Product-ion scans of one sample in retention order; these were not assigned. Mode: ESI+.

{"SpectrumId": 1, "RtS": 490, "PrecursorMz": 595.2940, "peak_list": [[80.051, 475], [185.134, 475], [207.014, 491], [211.095, 442], [212.094, 557], [223.036, 655], [235.096, 655], [242.294, 442], [255.224, 557], [287.152, 426], [319.162, 622], [345.056, 672], [348.169, 917], [351.133, 442], [377.192, 426], [389.225, 426], [400.175, 737], [404.209, 459], [410.204, 819], [412.204, 426], [412.736, 475], [423.031, 442], [427.178, 524], [437.220, 508], [444.174, 852], [447.267, 491], [457.156, 508], [472.289, 606], [477.234, 852], [531.100, 426], [531.711, 606], [549.286, 590], [565.346, 442], [578.306, 786], [578.413, 508], [582.352, 999]]}

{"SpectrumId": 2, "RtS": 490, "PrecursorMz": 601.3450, "peak_list": [[97.066, 341], [207.064, 494], [229.049, 470], [230.137, 541], [239.132, 317], [244.103, 375], [291.210, 400], [293.157, 741], [298.202, 423], [303.256, 576], [314.210, 400], [317.216, 317], [321.139, 353], [335.147, 447], [361.163, 658], [387.211, 458], [403.135, 353], [420.072, 999], [439.210, 588], [441.247, 317], [448.800, 470], [456.194, 717], [456.699, 811], [489.762, 635], [512.277, 808], [512.298, 611], [515.361, 506], [515.566, 423], [517.240, 646], [520.859, 458], [539.294, 682], [556.327, 411], [569.277, 388], [575.388, 458], [584.303, 388], [592.307, 317]]}

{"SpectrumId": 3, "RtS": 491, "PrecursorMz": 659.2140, "peak_list": [[171.069, 427], [185.000, 135], [202.104, 131], [207.067, 661], [229.051, 361], [265.107, 157], [283.173, 131], [298.098, 131], [317.171, 170], [319.093, 209], [321.122, 374], [333.212, 200], [355.085, 309], [413.130, 353], [434.228, 152], [445.262, 174], [454.153, 348], [457.101, 174], [463.202, 231], [471.154, 333], [491.328, 161], [494.224, 248], [498.029, 139], [511.156, 999], [511.186, 221], [512.168, 183], [541.198, 174], [550.217, 139], [551.248, 157], [588.233, 161], [601.200, 187], [602.204, 313], [614.312, 148], [626.652, 131], [637.336, 161]]}

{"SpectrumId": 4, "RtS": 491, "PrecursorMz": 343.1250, "peak_list": [[83.012, 60], [89.062, 113], [95.095, 198], [105.043, 63], [107.086, 63], [111.089, 60], [121.066, 146], [121.104, 171], [122.075, 83], [135.089, 90], [147.116, 108], [151.075, 111], [151.113, 183], [157.106, 103], [163.116, 999], [164.122, 103], [165.047, 70], [183.131, 65], [191.104, 196], [191.113, 126], [193.128, 108], [201.092, 78], [203.113, 136], [205.105, 63], [207.072, 105], [211.105, 70], [223.156, 63], [254.313, 83], [261.080, 80], [264.201, 100], [297.097, 80], [300.204, 83], [302.185, 73], [314.124, 113], [315.164, 65], [325.286, 65]]}

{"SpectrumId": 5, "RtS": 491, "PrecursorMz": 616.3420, "peak_list": [[87.041, 399], [95.065, 615], [109.067, 384], [133.089, 461], [165.095, 430], [221.252, 538], [229.084, 630], [230.025, 384], [237.212, 769], [266.016, 692], [323.255, 461], [335.663, 569], [338.239, 476], [339.053, 999], [353.137, 891], [356.206, 399], [407.221, 399], [436.205, 384], [443.310, 461], [453.121, 569], [455.196, 984], [477.769, 569], [520.210, 384], [527.164, 430], [528.610, 430], [553.829, 476], [559.225, 553], [560.298, 384], [570.176, 430], [614.309, 415]]}

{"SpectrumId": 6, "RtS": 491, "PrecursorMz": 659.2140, "peak_list": [[110.061, 244], [149.027, 190], [156.183, 166], [157.053, 279], [159.044, 178], [171.062, 452], [215.092, 309], [222.082, 267], [229.043, 329], [247.139, 214], [261.116, 184], [265.105, 737], [265.119, 166], [293.204, 178], [349.177, 273], [355.086, 440], [373.240, 202], [425.259, 202], [453.103, 256], [453.157, 375], [470.261, 178], [471.374, 333], [483.300, 244], [511.165, 999], [512.182, 184], [531.137, 529], [596.252, 166], [600.244, 262], [601.187, 338], [613.208, 309], [626.333, 178], [629.222, 166], [641.292, 267], [659.218, 657]]}

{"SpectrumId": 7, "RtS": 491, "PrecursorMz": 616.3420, "peak_list": [[85.064, 709], [114.094, 403], [133.082, 628], [179.113, 532], [192.140, 387], [202.058, 403], [205.104, 403], [210.095, 548], [217.104, 403], [298.171, 451], [313.237, 467], [338.142, 500], [352.975, 419], [381.290, 451], [387.799, 403], [413.093, 967], [413.268, 419], [424.182, 757], [425.155, 483], [435.017, 500], [487.326, 387], [517.794, 580], [541.247, 870], [550.133, 999], [571.262, 709], [572.318, 467], [572.620, 596], [582.288, 564], [582.810, 564], [585.634, 500], [586.303, 451], [589.255, 419], [594.816, 564], [599.206, 387], [599.269, 580], [599.309, 532]]}

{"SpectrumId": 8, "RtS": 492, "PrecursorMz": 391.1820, "peak_list": [[110.106, 233], [123.082, 224], [123.096, 205], [137.065, 215], [145.062, 224], [145.096, 196], [149.021, 429], [153.134, 756], [159.085, 233], [183.086, 644], [187.057, 252], [196.120, 196], [204.984, 289], [212.072, 252], [221.139, 336], [221.153, 205], [228.117, 476], [263.159, 271], [264.170, 261], [265.154, 252], [273.155, 308], [279.077, 224], [279.166, 224], [291.171, 261], [294.142, 224], [303.225, 364], [306.103, 205], [317.229, 448], [321.183, 429], [333.176, 373], [348.249, 345], [356.225, 215], [373.207, 215], [373.235, 999], [373.270, 252], [373.284, 271]]}

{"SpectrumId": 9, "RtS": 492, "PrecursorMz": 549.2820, "peak_list": [[164.060, 616], [167.068, 370], [189.115, 507], [205.090, 411], [207.105, 411], [231.080, 397], [239.145, 383], [260.181, 411], [265.108, 808], [270.165, 630], [274.180, 944], [277.115, 712], [290.142, 383], [296.245, 397], [310.155, 602], [322.133, 425], [326.051, 730], [341.242, 575], [365.171, 411], [377.165, 411], [393.151, 493], [441.183, 575], [446.309, 493], [447.172, 425], [449.144, 698], [453.144, 479], [462.107, 383], [465.191, 630], [467.363, 452], [491.234, 466], [509.206, 520], [510.235, 548], [515.221, 493], [531.179, 999], [531.209, 383], [531.764, 383]]}

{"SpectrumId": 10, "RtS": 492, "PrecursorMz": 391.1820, "peak_list": [[109.048, 245], [118.103, 245], [119.085, 414], [122.067, 447], [125.100, 850], [133.087, 245], [136.004, 521], [147.052, 266], [165.136, 255], [175.148, 266], [179.078, 457], [208.210, 287], [209.086, 255], [221.110, 319], [222.130, 723], [225.050, 255], [245.229, 999], [248.161, 287], [250.191, 319], [259.225, 276], [269.098, 266], [285.226, 425], [286.129, 372], [303.233, 447], [305.245, 276], [309.956, 521], [313.228, 266], [342.130, 425], [345.129, 744], [345.252, 287], [346.274, 255], [350.118, 330], [373.203, 553], [374.201, 351], [375.209, 563], [391.182, 457]]}

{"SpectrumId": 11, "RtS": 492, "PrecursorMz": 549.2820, "peak_list": [[121.110, 325], [123.047, 333], [159.123, 203], [167.109, 479], [180.076, 203], [186.067, 236], [207.072, 227], [208.071, 341], [262.937, 374], [265.107, 552], [282.210, 227], [293.111, 918], [323.689, 999], [329.215, 357], [334.255, 284], [335.118, 430], [345.136, 211], [345.170, 236], [353.158, 292], [376.199, 211], [380.162, 317], [388.269, 203], [401.250, 341], [447.171, 260], [451.308, 203], [455.155, 203], [459.161, 252], [465.691, 227], [467.334, 219], [477.255, 227], [489.197, 268], [489.287, 268], [491.217, 227], [507.266, 219], [509.194, 869], [531.115, 211]]}

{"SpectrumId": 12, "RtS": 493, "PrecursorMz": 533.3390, "peak_list": [[89.064, 324], [161.098, 452], [163.072, 359], [183.064, 336], [191.045, 394], [207.069, 382], [213.045, 510], [223.112, 487], [239.172, 452], [247.061, 405], [251.152, 336], [276.281, 660], [281.088, 405], [288.163, 999], [318.175, 417], [320.952, 382], [321.216, 405], [342.157, 371], [353.193, 567], [366.083, 347], [372.191, 313], [378.161, 336], [403.705, 347], [405.281, 614], [406.215, 359], [418.245, 313], [419.143, 336], [448.209, 487], [472.242, 417], [473.274, 324], [476.159, 463], [476.192, 417], [487.302, 336], [492.254, 347], [493.207, 521], [515.328, 359]]}

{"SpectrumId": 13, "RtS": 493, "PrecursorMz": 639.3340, "peak_list": [[89.061, 884], [149.092, 538], [184.068, 980], [207.104, 538], [247.132, 519], [252.168, 788], [276.058, 615], [293.143, 730], [300.098, 750], [323.126, 980], [360.674, 634], [365.215, 595], [416.089, 519], [427.292, 595], [448.241, 634], [459.124, 980], [464.342, 576], [475.246, 980], [531.242, 557], [533.673, 519], [534.697, 692], [553.985, 519], [558.726, 500], [565.208, 711], [582.202, 615], [593.323, 807], [605.387, 634], [613.670, 519], [621.284, 519], [623.902, 999]]}

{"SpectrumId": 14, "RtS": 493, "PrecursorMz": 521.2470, "peak_list": [[156.140, 589], [161.915, 372], [168.068, 410], [170.095, 436], [180.107, 423], [181.096, 359], [203.075, 397], [207.066, 346], [209.190, 359], [250.106, 743], [258.159, 448], [270.157, 769], [273.185, 666], [277.156, 628], [285.130, 372], [307.115, 474], [319.110, 423], [320.204, 782], [323.052, 500], [345.692, 628], [346.259, 474], [347.210, 423], [354.155, 461], [394.253, 346], [419.206, 999], [435.171, 513], [439.126, 410], [457.313, 384], [463.131, 513], [470.290, 923], [475.322, 640], [477.174, 474], [481.290, 359], [488.184, 397], [494.264, 526], [512.761, 653]]}

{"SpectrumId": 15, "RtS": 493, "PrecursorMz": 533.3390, "peak_list": [[64.977, 438], [69.037, 573], [114.095, 438], [180.145, 451], [205.094, 426], [210.145, 390], [223.120, 548], [233.124, 414], [235.168, 365], [281.159, 365], [292.128, 999], [301.162, 487], [309.141, 487], [317.028, 634], [346.247, 512], [350.171, 451], [353.174, 512], [375.703, 487], [379.217, 353], [419.233, 378], [428.234, 402], [428.287, 438], [429.181, 463], [435.254, 670], [442.786, 585], [459.152, 426], [470.296, 390], [473.180, 719], [475.248, 402], [487.308, 634], [490.301, 561], [498.213, 426], [512.211, 402], [515.255, 573], [515.306, 634], [516.273, 353]]}

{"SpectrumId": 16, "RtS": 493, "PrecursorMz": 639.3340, "peak_list": [[99.044, 59], [111.007, 76], [137.075, 63], [167.057, 104], [171.069, 57], [190.122, 57], [201.099, 74], [203.081, 49], [206.103, 51], [221.157, 53], [239.135, 57], [243.130, 49], [245.175, 64], [252.134, 99], [260.210, 83], [261.150, 53], [280.004, 63], [292.107, 72], [336.182, 49], [371.232, 51], [409.122, 53], [422.215, 59], [428.226, 70], [486.096, 64], [498.284, 55], [543.279, 97], [600.903, 80], [605.805, 57], [610.405, 53], [617.820, 89], [621.416, 53], [624.139, 51], [639.342, 999]]}

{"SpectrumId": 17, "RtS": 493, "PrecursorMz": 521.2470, "peak_list": [[96.051, 379], [151.079, 594], [155.070, 430], [165.061, 468], [170.093, 442], [180.142, 329], [204.153, 392], [215.077, 632], [223.069, 417], [229.053, 341], [231.100, 341], [251.129, 683], [275.156, 329], [278.151, 329], [288.128, 367], [297.075, 442], [297.194, 506], [311.170, 367], [333.169, 354], [336.668, 417], [345.297, 594], [391.696, 468], [394.197, 354], [405.217, 442], [412.250, 695], [427.145, 442], [431.146, 657], [439.081, 493], [464.173, 480], [467.296, 544], [481.249, 796], [485.281, 455], [493.253, 379], [499.792, 367], [503.259, 569], [503.353, 999]]}

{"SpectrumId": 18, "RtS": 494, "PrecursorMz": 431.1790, "peak_list": [[111.086, 303], [119.047, 233], [123.116, 303], [133.069, 249], [149.019, 428], [163.111, 832], [169.127, 210], [175.071, 187], [175.114, 187], [189.011, 311], [191.109, 296], [207.068, 482], [209.013, 195], [235.164, 195], [251.128, 999], [251.139, 187], [257.092, 288], [269.118, 187], [283.161, 202], [288.100, 404], [293.182, 187], [303.087, 467], [305.143, 210], [305.244, 233], [331.200, 264], [344.175, 599], [344.223, 257], [349.233, 591], [349.278, 218], [350.132, 327], [387.119, 521], [391.158, 303], [396.320, 249], [413.285, 195], [414.199, 311], [421.137, 397]]}

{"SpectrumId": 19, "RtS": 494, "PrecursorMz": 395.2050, "peak_list": [[67.063, 304], [103.053, 347], [123.040, 271], [153.094, 999], [154.993, 271], [209.119, 423], [225.021, 293], [231.168, 326], [233.155, 445], [249.130, 271], [269.063, 445], [272.049, 293], [278.219, 489], [282.996, 478], [294.045, 326], [296.212, 304], [299.115, 489], [301.225, 358], [302.212, 358], [307.184, 868], [314.124, 728], [314.139, 282], [314.172, 445], [314.251, 510], [321.161, 358], [323.215, 293], [335.167, 586], [354.108, 500], [354.205, 369], [354.243, 358], [355.190, 933], [376.259, 315], [377.255, 445], [378.204, 402], [378.281, 271], [378.299, 326]]}

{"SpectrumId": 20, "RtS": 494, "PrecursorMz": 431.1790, "peak_list": [[75.051, 599], [115.048, 375], [123.115, 350], [138.055, 350], [142.135, 362], [149.026, 824], [160.105, 475], [179.110, 462], [187.148, 312], [200.118, 425], [203.078, 312], [206.162, 525], [209.025, 437], [210.160, 425], [244.130, 575], [245.152, 350], [251.123, 737], [252.160, 400], [253.079, 700], [260.067, 325], [273.136, 437], [298.087, 462], [303.090, 724], [303.112, 350], [341.177, 999], [344.227, 325], [358.273, 350], [369.135, 475], [371.242, 437], [385.097, 500], [387.220, 387], [404.290, 325], [405.083, 350], [413.172, 350], [413.199, 400], [413.246, 450]]}

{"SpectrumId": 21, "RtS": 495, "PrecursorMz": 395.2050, "peak_list": [[96.060, 337], [105.073, 534], [123.089, 511], [131.080, 418], [158.106, 848], [173.093, 349], [198.096, 325], [199.152, 337], [202.174, 546], [209.165, 650], [218.086, 418], [223.132, 534], [225.102, 709], [238.982, 349], [240.111, 395], [266.193, 476], [267.073, 999], [282.242, 465], [284.164, 383], [295.198, 418], [296.227, 325], [297.157, 917], [304.843, 372], [307.158, 465], [309.179, 337], [313.141, 569], [332.277, 569], [333.197, 325], [335.219, 441], [349.263, 476], [355.191, 511], [363.218, 418], [367.184, 430], [368.254, 778], [372.947, 349], [377.193, 372]]}

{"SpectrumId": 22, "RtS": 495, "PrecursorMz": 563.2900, "peak_list": [[173.083, 87], [181.086, 70], [207.070, 142], [217.083, 72], [219.099, 82], [241.155, 75], [291.121, 105], [293.171, 157], [304.161, 160], [306.840, 85], [317.098, 100], [318.207, 95], [321.179, 82], [351.220, 155], [353.165, 175], [354.070, 102], [368.976, 225], [369.168, 72], [381.222, 220], [396.867, 117], [399.277, 92], [415.195, 67], [427.224, 95], [447.084, 77], [459.280, 70], [469.263, 87], [475.249, 70], [480.257, 100], [490.167, 70], [503.297, 147], [505.167, 70], [518.210, 110], [518.319, 95], [538.287, 70], [546.347, 167], [563.293, 999]]}

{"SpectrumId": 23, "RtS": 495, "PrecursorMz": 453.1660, "peak_list": [[79.055, 214], [102.067, 222], [126.094, 222], [133.062, 214], [135.109, 392], [171.013, 362], [183.045, 333], [195.129, 407], [199.061, 214], [205.102, 229], [205.982, 244], [206.028, 325], [241.174, 281], [247.126, 429], [251.142, 251], [289.168, 407], [297.227, 303], [304.116, 296], [305.117, 385], [307.121, 518], [323.156, 214], [356.122, 222], [360.334, 362], [364.289, 214], [371.069, 325], [371.195, 229], [412.216, 999], [413.174, 311], [413.202, 459], [417.267, 274], [418.260, 318], [422.212, 214], [435.178, 399], [435.311, 325], [435.338, 214], [436.187, 325]]}

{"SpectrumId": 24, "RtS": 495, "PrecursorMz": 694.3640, "peak_list": [[183.113, 43], [235.106, 62], [274.174, 43], [275.186, 66], [289.141, 52], [322.658, 35], [337.213, 46], [340.212, 37], [351.229, 32], [391.207, 57], [413.189, 38], [424.169, 33], [429.213, 40], [434.228, 37], [462.304, 31], [501.289, 40], [521.229, 35], [526.168, 40], [531.090, 31], [536.080, 50], [537.159, 36], [545.303, 45], [549.187, 31], [571.110, 35], [576.194, 61], [592.227, 45], [595.442, 31], [614.813, 56], [646.867, 37], [649.832, 43], [661.003, 41], [664.428, 35], [675.302, 41], [694.371, 999]]}

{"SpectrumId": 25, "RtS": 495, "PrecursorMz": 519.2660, "peak_list": [[148.124, 602], [180.092, 383], [214.031, 410], [219.131, 424], [221.027, 452], [221.086, 452], [234.104, 397], [236.170, 452], [237.212, 643], [238.125, 534], [246.072, 383], [246.120, 356], [251.089, 534], [265.141, 520], [278.138, 383], [292.274, 506], [301.140, 452], [311.161, 370], [311.308, 383], [321.153, 561], [323.128, 821], [327.150, 410], [333.151, 548], [335.149, 520], [361.128, 999], [371.698, 739], [415.328, 383], [416.683, 452], [454.853, 410], [456.984, 602], [457.320, 356], [461.169, 684], [465.164, 561], [473.277, 410], [481.227, 424], [502.168, 534]]}

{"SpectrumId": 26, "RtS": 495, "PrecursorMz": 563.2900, "peak_list": [[90.098, 563], [111.076, 329], [132.042, 298], [145.073, 531], [150.139, 467], [171.152, 308], [193.088, 584], [195.039, 691], [198.081, 457], [222.126, 404], [226.111, 553], [265.133, 538], [271.114, 999], [279.119, 457], [279.137, 351], [295.122, 287], [298.094, 298], [306.258, 298], [333.910, 329], [357.188, 457], [382.343, 319], [411.203, 627], [414.310, 436], [439.360, 298], [440.807, 298], [449.116, 446], [464.362, 946], [478.321, 319], [503.237, 436], [514.283, 553], [519.163, 553], [520.227, 467], [522.311, 871], [545.249, 489], [545.359, 319], [546.249, 351]]}

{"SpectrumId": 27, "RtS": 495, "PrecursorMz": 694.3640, "peak_list": [[126.096, 451], [216.103, 387], [241.195, 516], [255.112, 790], [260.112, 419], [273.155, 419], [330.933, 532], [336.137, 693], [379.241, 466], [395.131, 403], [425.124, 419], [435.152, 451], [444.001, 435], [453.150, 467], [454.117, 677], [465.184, 467], [479.764, 500], [499.073, 403], [516.926, 580], [517.198, 645], [532.272, 999], [548.249, 790], [552.910, 500], [557.172, 500], [570.913, 500], [581.340, 532], [618.200, 451], [651.987, 435], [653.330, 628], [666.354, 483], [675.340, 548], [684.854, 532], [685.849, 419]]}

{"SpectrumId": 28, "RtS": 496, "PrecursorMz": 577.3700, "peak_list": [[147.113, 548], [168.941, 854], [192.121, 467], [207.101, 451], [251.150, 645], [260.210, 790], [261.162, 548], [278.181, 580], [279.122, 483], [292.202, 854], [306.141, 467], [329.282, 854], [377.202, 999], [384.037, 483], [391.208, 564], [439.184, 500], [442.214, 580], [443.280, 483], [445.186, 596], [446.074, 548], [475.262, 661], [481.852, 483], [500.059, 580], [503.284, 716], [514.233, 661], [518.300, 774], [518.376, 483], [519.324, 693], [521.237, 709], [521.272, 693], [530.270, 532], [531.238, 596], [532.249, 742], [536.260, 516], [550.438, 628], [561.378, 500]]}

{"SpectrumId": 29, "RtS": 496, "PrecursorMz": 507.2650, "peak_list": [[99.050, 360], [107.083, 314], [119.088, 639], [149.094, 500], [149.140, 430], [165.070, 488], [181.066, 348], [191.157, 615], [207.067, 500], [208.073, 767], [212.143, 348], [221.177, 325], [261.198, 639], [265.056, 662], [273.130, 453], [276.084, 778], [281.123, 767], [290.150, 290], [302.221, 337], [323.175, 290], [333.302, 999], [337.103, 500], [348.078, 337], [349.210, 325], [359.260, 314], [371.124, 453], [402.337, 325], [425.213, 383], [447.187, 314], [449.199, 348], [449.292, 441], [467.208, 534], [468.324, 569], [481.764, 395], [489.302, 662], [494.276, 337]]}

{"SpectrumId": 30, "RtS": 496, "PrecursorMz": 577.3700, "peak_list": [[179.118, 835], [200.076, 432], [222.147, 477], [251.110, 611], [265.096, 432], [265.122, 417], [292.198, 999], [295.127, 417], [321.207, 492], [323.131, 432], [325.161, 507], [333.218, 522], [354.179, 537], [355.186, 432], [362.095, 522], [392.069, 537], [392.712, 417], [401.699, 850], [419.216, 641], [422.855, 611], [448.691, 447], [449.187, 507], [494.247, 462], [496.293, 492], [502.225, 417], [518.219, 581], [520.254, 596], [532.467, 596], [537.310, 690], [537.332, 458], [547.299, 492], [559.297, 656], [560.280, 671], [572.628, 432]]}

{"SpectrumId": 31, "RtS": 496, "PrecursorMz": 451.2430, "peak_list": [[93.070, 220], [103.058, 164], [121.103, 271], [141.009, 215], [147.068, 153], [151.119, 187], [155.037, 204], [159.121, 170], [198.113, 158], [211.001, 254], [219.139, 153], [223.103, 390], [228.174, 153], [230.083, 170], [235.161, 164], [241.097, 220], [247.060, 164], [263.134, 215], [268.256, 311], [293.171, 305], [321.181, 215], [325.180, 215], [357.229, 548], [368.981, 198], [369.190, 170], [379.268, 187], [389.320, 209], [406.126, 283], [408.309, 158], [411.192, 741], [411.220, 682], [412.197, 187], [433.367, 153], [433.766, 322], [435.209, 220], [451.248, 999]]}

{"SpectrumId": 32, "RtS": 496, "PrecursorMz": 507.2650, "peak_list": [[95.041, 143], [97.068, 165], [107.089, 175], [117.074, 175], [133.099, 138], [134.091, 175], [152.053, 377], [168.073, 175], [197.199, 446], [205.171, 186], [216.123, 308], [237.141, 138], [239.051, 165], [265.206, 276], [266.105, 165], [271.107, 159], [275.144, 138], [288.093, 197], [297.111, 143], [307.152, 181], [308.089, 143], [319.238, 191], [351.169, 133], [353.224, 138], [376.178, 351], [408.308, 154], [409.165, 175], [421.287, 138], [427.714, 133], [429.202, 133], [431.259, 399], [447.228, 595], [447.269, 218], [448.171, 234], [449.192, 191], [507.260, 999]]}

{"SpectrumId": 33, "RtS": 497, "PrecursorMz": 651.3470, "peak_list": [[131.075, 94], [194.084, 72], [229.033, 77], [229.055, 80], [233.114, 69], [255.129, 100], [324.214, 113], [335.238, 75], [337.105, 75], [337.163, 77], [349.171, 94], [377.686, 88], [391.088, 108], [392.190, 124], [407.662, 180], [429.204, 75], [439.185, 431], [453.111, 124], [453.214, 188], [467.268, 86], [498.255, 135], [504.145, 100], [513.286, 100], [514.280, 122], [518.286, 100], [532.290, 86], [552.947, 97], [577.290, 77], [591.360, 80], [593.208, 72], [606.199, 80], [610.284, 72], [610.301, 92], [610.826, 75], [611.999, 86], [651.343, 999]]}

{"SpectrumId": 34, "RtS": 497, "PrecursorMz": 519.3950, "peak_list": [[125.093, 448], [133.091, 431], [141.067, 413], [163.043, 413], [173.083, 413], [176.125, 500], [177.065, 413], [177.112, 413], [186.118, 534], [209.084, 551], [209.106, 586], [215.066, 500], [217.132, 431], [257.138, 999], [263.127, 586], [268.148, 568], [273.093, 620], [290.081, 431], [305.168, 603], [309.103, 465], [317.176, 758], [346.988, 551], [357.177, 534], [365.197, 741], [371.184, 517], [375.067, 413], [377.167, 655], [421.129, 431], [421.148, 413], [474.239, 517], [474.299, 413], [475.115, 413], [479.273, 637], [489.235, 413], [501.209, 413], [501.308, 844]]}

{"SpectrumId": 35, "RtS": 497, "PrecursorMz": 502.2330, "peak_list": [[113.058, 334], [131.081, 878], [145.100, 346], [189.053, 519], [201.132, 469], [255.173, 816], [259.085, 408], [265.104, 531], [265.160, 408], [277.133, 469], [288.030, 383], [298.139, 469], [302.215, 494], [318.123, 445], [322.210, 358], [326.144, 371], [335.251, 346], [336.157, 890], [362.956, 791], [385.207, 519], [389.152, 346], [393.246, 358], [399.237, 408], [401.177, 457], [403.227, 531], [443.168, 999], [451.238, 346], [455.253, 358], [456.246, 766], [461.225, 519], [466.330, 494], [467.303, 383], [471.206, 346], [474.261, 606], [485.235, 709], [485.341, 606]]}

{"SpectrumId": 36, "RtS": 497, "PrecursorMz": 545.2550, "peak_list": [[98.101, 346], [121.033, 320], [140.107, 512], [148.060, 333], [163.008, 359], [180.070, 474], [181.124, 333], [187.111, 704], [208.085, 807], [225.100, 346], [228.237, 320], [235.138, 704], [237.089, 730], [245.119, 359], [248.146, 794], [250.113, 320], [263.127, 320], [265.153, 346], [279.131, 320], [284.098, 359], [299.855, 423], [326.272, 320], [339.251, 576], [347.178, 461], [361.128, 538], [375.212, 307], [377.203, 333], [379.252, 531], [389.207, 410], [447.221, 320], [455.258, 359], [486.282, 333], [516.278, 333], [527.318, 436], [528.400, 320], [545.247, 999]]}

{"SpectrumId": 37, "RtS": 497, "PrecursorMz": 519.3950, "peak_list": [[112.109, 402], [159.083, 304], [182.056, 500], [188.145, 380], [197.133, 358], [245.129, 304], [247.137, 451], [247.175, 543], [255.093, 304], [263.156, 304], [265.106, 304], [281.197, 413], [283.252, 629], [287.137, 326], [293.226, 358], [325.138, 706], [329.187, 684], [333.157, 423], [343.097, 456], [351.186, 782], [353.114, 391], [372.274, 336], [376.068, 369], [378.996, 858], [398.163, 304], [405.216, 413], [414.228, 999], [419.155, 315], [420.214, 326], [457.257, 369], [463.183, 380], [465.298, 326], [470.261, 391], [473.324, 358], [479.282, 315], [501.249, 510]]}

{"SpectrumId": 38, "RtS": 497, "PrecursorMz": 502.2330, "peak_list": [[110.052, 252], [119.045, 235], [135.124, 252], [137.057, 313], [138.975, 452], [139.123, 243], [177.051, 226], [183.100, 460], [209.115, 235], [212.112, 295], [235.099, 235], [258.230, 330], [261.144, 460], [263.127, 321], [265.109, 452], [281.138, 226], [316.280, 261], [317.207, 365], [331.165, 383], [338.130, 426], [380.105, 356], [402.170, 261], [402.279, 929], [403.159, 243], [415.254, 287], [415.291, 287], [420.239, 556], [427.212, 235], [442.277, 295], [458.228, 235], [470.047, 504], [484.309, 634], [485.299, 304], [485.350, 399], [485.390, 999], [494.665, 235]]}

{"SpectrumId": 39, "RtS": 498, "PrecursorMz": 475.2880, "peak_list": [[149.019, 404], [149.035, 684], [149.057, 292], [175.119, 426], [207.066, 662], [226.133, 336], [228.105, 561], [235.092, 303], [246.155, 448], [248.133, 471], [266.173, 325], [266.223, 493], [268.077, 292], [276.167, 336], [284.094, 538], [286.098, 471], [309.110, 404], [311.108, 325], [317.176, 303], [343.109, 415], [350.159, 336], [353.083, 448], [364.265, 314], [372.166, 314], [383.087, 348], [406.188, 314], [412.306, 314], [416.178, 292], [432.185, 359], [435.187, 550], [435.205, 482], [435.226, 448], [439.315, 381], [442.233, 706], [458.129, 336], [475.293, 999]]}

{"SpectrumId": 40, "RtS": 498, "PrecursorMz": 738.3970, "peak_list": [[168.106, 264], [175.104, 482], [181.083, 264], [258.157, 264], [265.106, 276], [323.160, 999], [331.186, 276], [376.159, 448], [384.210, 379], [387.198, 505], [389.191, 321], [392.719, 563], [426.308, 367], [437.248, 253], [457.072, 276], [469.089, 287], [470.563, 321], [475.248, 298], [489.250, 253], [502.142, 620], [527.856, 333], [536.306, 413], [536.903, 379], [540.250, 310], [597.583, 287], [607.274, 379], [608.927, 287], [679.335, 298], [692.393, 356], [698.252, 321], [721.368, 253], [721.404, 264], [731.373, 333]]}

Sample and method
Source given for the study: cover crops
Study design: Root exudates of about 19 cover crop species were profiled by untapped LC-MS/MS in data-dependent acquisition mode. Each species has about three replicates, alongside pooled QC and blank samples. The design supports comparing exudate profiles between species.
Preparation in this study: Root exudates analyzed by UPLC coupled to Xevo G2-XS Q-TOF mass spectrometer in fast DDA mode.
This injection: material: root exudate
Data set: CoverCrop RootExudates LCMS/MS DDA
